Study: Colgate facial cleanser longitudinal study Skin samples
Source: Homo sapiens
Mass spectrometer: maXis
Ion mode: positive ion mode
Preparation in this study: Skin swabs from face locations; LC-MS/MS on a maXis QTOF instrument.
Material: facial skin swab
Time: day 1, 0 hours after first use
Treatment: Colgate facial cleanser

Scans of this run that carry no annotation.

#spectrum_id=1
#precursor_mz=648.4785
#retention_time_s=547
#m/z (Th)|Relative intensity
83.0865|31
101.0956|111
115.0798|24
115.1117|662
116.1118|46
117.0916|531
159.1415|33
173.1204|40
173.1538|999
174.1566|124
175.1335|491
176.1374|44
191.1641|38
193.0806|35
231.1936|329
232.1980|83
233.1744|399
234.1755|61
249.2047|39
250.2150|34
251.1884|40
289.2340|36
291.2172|300
307.2463|35
310.2335|47
349.2571|163
350.2588|38
365.2951|25
407.3009|72
408.3086|36
465.3311|47
523.3887|28
541.4108|25
543.4147|31
581.4266|50
639.4613|26
END

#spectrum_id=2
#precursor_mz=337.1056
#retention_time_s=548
#m/z (Th)|Relative intensity
139.0767|23
158.1031|10
169.0463|44
179.1117|40
191.1807|55
223.0888|41
293.2086|26
301.2535|34
303.2980|87
317.3308|23
318.9942|11
319.2632|50
322.3220|40
323.0312|13
335.1852|31
335.2394|48
335.3177|15
337.1089|999
END

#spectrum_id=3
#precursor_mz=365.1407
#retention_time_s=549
#m/z (Th)|Relative intensity
115.1114|94
139.1142|64
167.1013|89
175.1093|44
181.0827|89
271.1718|96
275.1625|80
307.1779|95
363.1844|154
363.2165|73
365.1395|999
END

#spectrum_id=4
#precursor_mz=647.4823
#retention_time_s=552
#m/z (Th)|Relative intensity
97.1002|34
99.0824|47
101.0981|21
115.0751|114
115.1122|509
116.1136|39
117.0918|799
118.0960|78
159.1399|74
173.1199|20
173.1547|999
174.1538|81
175.1338|733
176.1345|96
191.1652|21
217.1795|25
231.1986|225
232.2063|21
233.1759|617
234.1769|100
251.1947|21
289.2004|21
289.2496|27
291.2202|230
292.2180|50
309.2431|21
349.2571|219
407.3062|116
425.3166|31
465.3357|39
523.3840|29
581.4236|30
END

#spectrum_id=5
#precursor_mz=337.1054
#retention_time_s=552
#m/z (Th)|Relative intensity
117.0945|149
124.0879|172
141.0907|111
141.1624|183
165.0912|155
165.1266|169
167.1057|138
177.1265|147
201.1151|244
228.9982|183
258.0260|269
268.2697|155
303.3031|97
319.2217|116
321.3243|155
335.1089|116
335.2221|113
337.1084|999
END

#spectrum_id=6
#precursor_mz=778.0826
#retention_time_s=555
#m/z (Th)|Relative intensity
113.0597|37
117.0956|35
175.1393|86
182.9623|44
193.0806|43
215.9756|42
225.9335|77
227.2016|60
234.9670|44
239.1447|49
244.9329|44
271.2646|57
279.1920|37
283.2793|44
286.1318|36
291.2137|45
295.2624|55
317.9459|56
327.9858|40
340.9220|55
357.9392|45
409.9368|48
410.9423|56
429.9593|70
430.9561|48
459.9999|38
541.9606|47
561.9713|180
581.9666|73
673.9860|42
693.9894|999
694.9589|57
695.0004|154
736.0332|366
768.5310|38
778.0852|328
END

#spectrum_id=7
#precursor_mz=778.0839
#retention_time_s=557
#m/z (Th)|Relative intensity
103.0751|47
124.0874|60
155.1069|46
164.9246|62
173.1470|44
175.1305|45
229.2132|44
233.1748|73
234.1424|70
235.9791|86
238.9700|68
243.9388|44
254.2222|47
255.1576|44
255.2336|92
256.2390|55
267.2310|44
317.9378|122
331.2699|48
339.2448|61
349.2557|70
389.9471|52
408.3006|98
409.9490|56
429.9664|66
437.3546|68
449.9658|133
490.9754|48
541.9623|112
561.9797|133
693.9927|999
694.9864|107
696.0027|43
736.0575|251
737.0563|86
778.0840|491
END

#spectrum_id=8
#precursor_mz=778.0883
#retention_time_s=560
#m/z (Th)|Relative intensity
87.0466|89
117.0905|77
149.0989|51
176.1111|53
219.1651|29
220.1632|47
230.9290|38
233.9711|30
235.9696|28
236.9618|37
244.9363|29
249.1357|39
261.1663|29
269.9390|36
282.9208|31
295.2612|76
297.9335|77
317.9295|63
331.2025|31
385.2950|29
387.1867|42
409.9352|29
423.3040|30
429.9591|49
449.9583|76
473.2623|33
499.9868|33
541.9939|29
551.3313|41
561.9745|117
579.9957|47
663.3846|31
663.4604|32
693.9882|999
694.9966|39
736.0363|235
END

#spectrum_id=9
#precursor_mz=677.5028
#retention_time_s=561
#m/z (Th)|Relative intensity
99.0830|63
101.0950|114
115.0758|117
115.1126|490
117.0919|790
152.1468|34
157.1236|34
173.1543|999
174.1573|66
175.1336|690
176.1407|91
189.1466|34
231.1596|33
231.1991|192
232.2031|78
233.1758|431
234.1757|36
281.1691|37
289.2359|64
291.2196|331
309.2238|34
349.2641|84
350.2613|64
367.2744|40
405.2933|33
407.2994|81
408.2992|44
425.3322|32
439.2172|31
465.3448|44
483.3500|37
523.3881|53
550.3029|30
621.4232|32
639.4679|31
657.4808|37
END

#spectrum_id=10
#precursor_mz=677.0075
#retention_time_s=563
#m/z (Th)|Relative intensity
81.0687|24
101.0982|125
115.0748|127
115.1124|826
117.0919|888
118.0948|110
159.1390|59
173.1543|999
174.1571|90
175.1327|723
176.1360|66
215.1759|28
231.1945|178
232.1965|33
233.1751|493
234.1778|62
249.2083|35
273.2068|25
289.2417|31
291.2166|233
292.2199|35
307.2442|26
309.2242|64
347.2383|27
349.2612|193
350.2643|41
402.2676|26
407.2551|26
407.2982|122
425.3116|50
465.3507|77
483.3489|27
523.3867|31
524.3929|33
593.9974|24
663.4636|40
END

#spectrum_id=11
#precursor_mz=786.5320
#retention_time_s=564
#m/z (Th)|Relative intensity
101.0963|81
115.0727|69
124.0873|830
125.0644|88
125.0918|83
175.1290|126
194.1166|79
197.0835|77
231.1570|57
231.2047|77
233.1753|72
285.2373|60
327.0788|124
328.0863|49
335.1931|64
357.1671|88
367.1664|78
383.1534|160
407.2866|54
408.3167|67
439.1996|88
440.2001|67
449.1818|69
495.2606|175
496.2770|167
497.2635|57
551.3351|127
607.4008|190
608.3950|88
661.4497|56
663.4464|999
664.4687|237
665.4508|161
699.6713|58
734.4742|75
783.6199|91
END

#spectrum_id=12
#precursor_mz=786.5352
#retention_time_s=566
#m/z (Th)|Relative intensity
97.0644|224
101.0941|184
117.0937|429
118.0992|184
124.0645|310
124.0905|851
158.1327|263
163.0766|321
175.1372|274
215.1528|206
225.0665|216
228.2011|195
234.1785|198
262.1636|206
288.0712|188
291.2036|173
327.0816|202
363.1666|202
370.2537|220
375.2965|249
389.2878|195
421.2154|213
438.0169|177
439.2137|404
495.2741|188
496.2688|191
551.3545|170
552.3231|213
607.4018|382
609.3923|170
663.4547|758
664.4531|999
683.9102|206
699.0135|173
717.4953|220
783.5542|260
END

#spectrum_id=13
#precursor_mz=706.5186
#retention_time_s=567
#m/z (Th)|Relative intensity
101.0966|104
115.0759|79
115.1125|675
116.1188|57
117.0911|699
118.0941|78
157.1262|42
159.1389|52
173.1227|86
173.1545|999
174.1588|155
175.1344|421
175.1633|63
176.1380|96
189.1525|31
191.1637|32
231.1962|334
233.1746|539
234.1780|54
251.1904|52
289.2394|62
290.2378|42
291.2209|204
292.2230|151
309.2286|44
349.2580|134
350.2599|30
407.2979|125
408.3047|31
465.3418|62
523.3862|34
579.9822|30
581.4313|55
582.4453|31
639.4612|29
697.5025|31
END

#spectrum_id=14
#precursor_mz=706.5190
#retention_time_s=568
#m/z (Th)|Relative intensity
101.0967|87
115.0780|102
115.1121|523
116.1168|25
117.0921|463
118.0954|45
135.1009|34
157.1219|41
159.1438|30
173.1538|999
174.1556|122
175.1335|425
176.1365|85
189.1498|32
231.1581|57
231.1941|235
233.1777|388
234.1780|76
249.2090|36
261.1984|26
261.7061|30
289.2361|69
291.2171|232
292.2208|42
309.2343|43
347.2802|38
349.2593|137
350.2683|44
365.2954|26
407.2975|67
425.3104|36
465.3428|89
523.3808|50
579.9808|44
581.4443|26
639.4548|40
END

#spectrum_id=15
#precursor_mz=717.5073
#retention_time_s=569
#m/z (Th)|Relative intensity
99.0786|44
101.0997|49
115.1121|430
117.0910|65
159.1367|48
173.1530|999
174.1540|37
175.1319|152
185.1334|62
191.1657|39
214.1524|40
231.1952|223
232.2029|114
233.1756|128
234.1749|32
243.1734|32
289.2343|71
291.2156|48
301.2142|31
307.2698|31
311.2179|47
330.2268|32
367.2881|40
371.2490|53
427.2927|34
429.2910|43
463.3633|38
485.3287|30
487.3144|38
543.3790|46
561.3666|34
573.4178|35
621.4141|43
687.4937|63
END

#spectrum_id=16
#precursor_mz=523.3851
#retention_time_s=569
#m/z (Th)|Relative intensity
97.0671|622
99.0444|552
124.0870|999
143.1092|321
159.0985|363
183.0739|447
203.1807|398
235.0239|517
240.2260|384
251.2761|405
252.2661|482
264.2693|286
279.2947|503
293.1813|356
299.0548|161
327.9617|328
475.4132|265
507.4527|224
521.5594|230
END

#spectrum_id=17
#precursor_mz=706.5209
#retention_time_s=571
#m/z (Th)|Relative intensity
99.0802|48
101.0954|85
115.0755|43
115.1126|352
116.1167|29
117.0913|433
159.1369|40
173.1225|40
173.1535|999
174.1582|131
175.1324|422
176.1339|44
231.1533|26
231.1943|225
232.2012|39
233.1741|345
234.1753|44
247.1926|45
249.2096|51
250.2067|22
261.2073|21
289.2409|92
291.2158|192
292.2213|29
349.2571|96
350.2582|34
365.2867|36
367.2761|44
405.3196|23
407.2984|58
465.3457|58
466.3536|25
523.3840|38
541.3989|22
579.9824|46
639.4592|25
END

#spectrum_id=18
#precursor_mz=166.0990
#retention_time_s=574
#m/z (Th)|Relative intensity
95.0508|105
124.0880|337
148.0906|170
166.0974|999
END

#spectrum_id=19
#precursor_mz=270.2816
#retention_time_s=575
#m/z (Th)|Relative intensity
93.0727|276
99.0771|263
113.0527|193
123.0432|131
228.0632|302
253.1520|302
253.1883|390
270.2786|999
END

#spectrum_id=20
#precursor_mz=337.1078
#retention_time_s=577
#m/z (Th)|Relative intensity
112.0869|73
121.1027|34
160.0795|84
169.0865|74
191.1777|42
197.0804|42
207.1380|93
223.1354|78
241.1853|50
243.2151|37
275.1467|38
279.1955|87
291.1541|62
296.0503|42
335.1693|57
335.2274|35
335.2628|49
337.1066|999
END

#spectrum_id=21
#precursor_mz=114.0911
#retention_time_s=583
#m/z (Th)|Relative intensity
113.0606|102
114.0539|109
114.0927|999
END

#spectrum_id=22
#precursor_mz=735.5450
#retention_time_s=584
#m/z (Th)|Relative intensity
101.0957|87
115.0761|73
115.1126|452
116.1129|56
117.0924|387
118.0947|40
159.1411|41
173.1160|30
173.1539|999
174.1581|83
175.1348|559
176.1356|57
191.1631|31
231.1605|71
231.1968|441
232.1887|48
233.1750|437
234.1784|61
253.2157|57
289.1979|41
289.2392|56
291.2180|199
292.2257|41
347.2790|55
349.2577|148
350.2628|83
367.2664|33
407.3019|186
425.3111|36
465.3430|79
523.3831|66
542.3989|34
581.4207|61
599.4423|35
639.4719|48
697.5097|29
END

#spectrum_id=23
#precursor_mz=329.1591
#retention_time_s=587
#m/z (Th)|Relative intensity
175.1053|54
183.0644|94
184.0656|17
197.0714|29
227.1795|151
233.7642|30
251.2076|70
254.1094|106
269.1277|76
269.1762|54
269.2292|80
271.1635|100
273.1364|74
311.1817|53
311.2303|39
327.1334|73
327.1835|70
327.2924|83
329.1592|999
END

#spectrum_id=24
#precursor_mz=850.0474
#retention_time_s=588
#m/z (Th)|Relative intensity
87.0449|22
115.1140|46
117.0897|32
173.1514|131
174.1591|21
175.1314|96
199.0950|24
231.1953|95
233.1705|76
241.1861|22
245.1186|25
245.9482|32
247.9992|23
248.9172|23
257.9496|28
277.9710|23
291.2151|43
297.9421|23
309.2298|23
319.9328|57
342.9469|22
349.2627|49
431.9516|25
451.9503|53
472.9734|21
543.9772|50
545.9891|22
561.4070|26
563.9473|51
587.5753|22
675.9785|96
695.9906|30
807.9963|999
809.0008|178
810.0094|32
850.0480|500
END

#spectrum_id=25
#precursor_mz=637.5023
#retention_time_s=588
#m/z (Th)|Relative intensity
109.1014|54
115.1116|53
141.0526|42
151.1470|25
173.1548|49
208.0655|20
223.1027|38
225.1311|18
227.1995|11
229.1323|24
234.1726|25
237.1208|31
256.2271|41
272.1235|30
295.2172|33
297.6875|20
305.1364|41
319.2248|18
323.1507|24
325.1611|25
329.1537|34
330.1657|18
331.1227|17
343.1747|29
365.1285|47
379.2275|23
392.2203|51
400.1810|30
425.2547|24
463.2865|22
589.4092|18
589.5626|9
635.4421|28
635.5040|18
635.5413|22
637.4993|999
END

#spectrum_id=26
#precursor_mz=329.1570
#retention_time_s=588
#m/z (Th)|Relative intensity
101.0652|144
111.0809|87
113.0636|102
189.1218|83
203.1092|79
239.1034|127
255.1144|100
265.2788|100
270.2677|117
283.1129|135
291.1903|67
305.8525|42
310.2269|67
329.1558|999
END

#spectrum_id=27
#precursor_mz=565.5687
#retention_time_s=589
#m/z (Th)|Relative intensity
99.0806|79
123.1139|98
157.1202|83
185.0956|41
211.0991|67
219.0998|73
221.2154|83
227.2024|59
233.1716|50
235.1687|57
249.1448|81
262.2476|59
263.2552|46
278.1075|45
278.2873|59
281.2919|331
282.2779|999
283.2839|212
295.2593|56
296.2852|42
299.3083|74
300.9215|60
309.3249|306
309.9402|49
310.3058|906
310.9007|42
311.3167|184
327.3433|147
328.3365|108
366.1317|72
382.2989|57
403.2952|45
545.5142|49
562.4384|77
563.4466|54
563.5593|53
END

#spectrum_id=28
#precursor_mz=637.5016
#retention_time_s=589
#m/z (Th)|Relative intensity
102.0761|35
109.1012|41
116.1127|49
118.0842|40
157.1142|37
219.2122|35
234.1870|42
236.2384|34
240.1611|31
249.1363|31
254.2453|31
261.1647|43
263.2365|50
273.2152|35
276.1767|38
295.2659|32
309.1519|36
309.2772|32
312.3290|39
321.1672|47
324.2545|35
326.3361|35
327.3295|35
330.1364|37
338.3417|36
365.1499|48
367.0641|50
408.4158|35
437.1933|35
457.4146|35
577.5991|51
604.3152|33
634.5596|37
635.4324|33
635.4791|33
637.5004|999
END

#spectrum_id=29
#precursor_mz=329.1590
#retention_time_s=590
#m/z (Th)|Relative intensity
101.0635|117
109.1018|99
135.0774|170
138.0644|176
153.0547|117
167.1059|119
178.1743|159
247.0962|73
253.1500|111
255.1215|89
271.1129|115
283.1517|85
283.2748|95
286.9114|52
293.2049|109
295.1938|75
300.2595|50
309.2392|52
310.2468|111
327.1515|105
329.1610|999
END

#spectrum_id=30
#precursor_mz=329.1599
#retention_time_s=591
#m/z (Th)|Relative intensity
98.9845|121
137.0652|93
181.0898|159
182.0455|91
197.1091|93
213.1019|73
239.1204|93
255.1272|75
270.2801|135
271.1624|104
283.1593|69
291.1935|159
307.2226|99
310.2126|62
311.1567|97
311.2758|49
327.1331|71
327.1711|77
327.2649|58
327.3390|69
329.1592|999
END

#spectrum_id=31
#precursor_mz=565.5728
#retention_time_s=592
#m/z (Th)|Relative intensity
110.1065|78
117.0893|53
164.0787|89
193.1954|74
205.1263|66
235.1319|57
239.0797|67
259.0923|60
267.1169|52
267.1670|59
281.2912|155
282.2802|671
283.2822|57
291.1941|52
299.2572|50
299.3041|282
309.1655|80
309.3268|121
310.3106|999
311.3105|167
312.3185|67
327.3379|170
328.3417|75
329.3391|54
335.2399|82
337.1084|102
341.1708|74
341.2895|55
388.3335|109
446.3239|59
449.3792|63
500.2716|59
547.5559|146
562.4094|55
563.3357|187
565.5678|941
END

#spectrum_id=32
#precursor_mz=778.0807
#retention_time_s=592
#m/z (Th)|Relative intensity
88.0774|109
101.0955|268
115.1108|245
173.1536|345
175.9834|94
198.0700|77
227.2251|112
236.9555|129
264.8436|106
264.9451|78
267.2314|89
268.2285|149
281.2520|176
283.2620|77
295.2657|182
298.9255|91
309.2228|71
317.9388|132
338.1040|77
357.9522|78
365.1893|77
427.3056|101
429.9472|74
445.2900|72
449.9767|72
465.3445|88
495.3977|98
521.9578|89
556.4063|78
561.9692|95
693.9896|999
695.0182|121
736.0275|277
737.0421|111
775.0114|74
778.0767|238
END

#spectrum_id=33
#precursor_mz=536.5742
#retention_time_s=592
#m/z (Th)|Relative intensity
155.1042|79
167.0748|67
215.1780|83
235.1339|83
249.0674|90
251.0459|68
251.2358|76
263.8555|88
272.2589|205
273.8009|59
281.2964|166
282.2784|315
283.2805|308
284.2909|124
290.8392|74
292.1703|72
297.1514|95
299.1862|137
299.3074|59
311.3127|90
319.7877|79
347.1815|106
369.1841|76
370.1457|92
415.8206|94
443.2308|72
449.1786|54
466.9596|54
478.2400|74
479.2894|86
489.8085|315
494.5121|68
497.2771|63
520.5070|162
523.4068|112
536.5738|999
END

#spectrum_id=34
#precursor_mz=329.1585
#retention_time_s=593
#m/z (Th)|Relative intensity
139.1078|91
171.1158|21
191.1395|61
193.1243|41
197.0759|44
251.1344|79
253.1765|98
271.1279|79
294.2139|92
299.1135|52
310.3008|62
327.1359|128
327.1849|44
329.1593|999
END

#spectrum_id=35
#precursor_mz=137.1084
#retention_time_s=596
#m/z (Th)|Relative intensity
120.0540|373
137.1086|999
END

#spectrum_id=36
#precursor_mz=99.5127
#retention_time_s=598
#m/z (Th)|Relative intensity
87.9715|786
88.0043|202
90.9470|542
97.0093|999
98.0082|797
END

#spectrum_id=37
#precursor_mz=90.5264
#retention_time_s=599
#m/z (Th)|Relative intensity
77.9985|802
87.0042|999
88.0044|746
END

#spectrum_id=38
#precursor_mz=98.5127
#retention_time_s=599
#m/z (Th)|Relative intensity
81.9349|96
86.0548|190
87.0060|999
87.0836|38
88.0040|127
90.9493|573
96.0082|241
END

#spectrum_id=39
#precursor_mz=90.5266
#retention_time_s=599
#m/z (Th)|Relative intensity
78.0007|271
87.0037|999
88.0052|481
END

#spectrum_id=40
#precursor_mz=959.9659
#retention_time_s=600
#m/z (Th)|Relative intensity
149.0539|13
201.1329|20
265.9191|17
303.9602|10
309.1646|13
311.1870|16
316.8923|13
325.1750|12
381.7939|12
415.1839|9
430.1479|12
443.1655|17
489.3030|7
509.1393|8
525.7952|12
530.8663|14
541.0989|12
552.2767|18
560.2233|11
565.1310|16
580.9337|10
749.7552|12
845.9612|10
854.0695|10
871.5172|7
948.3744|9
957.9727|17
958.0848|8
959.9648|999
END

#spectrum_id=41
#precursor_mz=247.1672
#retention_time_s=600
#m/z (Th)|Relative intensity
124.0863|999
125.0898|274
134.9305|83
149.0899|108
155.9740|97
157.9957|143
159.9695|147
160.0375|108
172.8605|53
174.8900|134
190.9198|120
196.9323|196
204.0654|48
224.9334|159
225.9007|127
243.9841|150
END

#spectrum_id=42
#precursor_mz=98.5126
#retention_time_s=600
#m/z (Th)|Relative intensity
77.9974|90
81.9355|86
87.0036|999
87.1123|97
90.9485|155
96.0102|368
97.0080|79
END

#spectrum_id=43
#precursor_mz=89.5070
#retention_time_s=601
#m/z (Th)|Relative intensity
77.0021|34
78.0005|37
79.0130|36
81.9382|21
86.0063|60
87.0052|999
88.0029|47
END
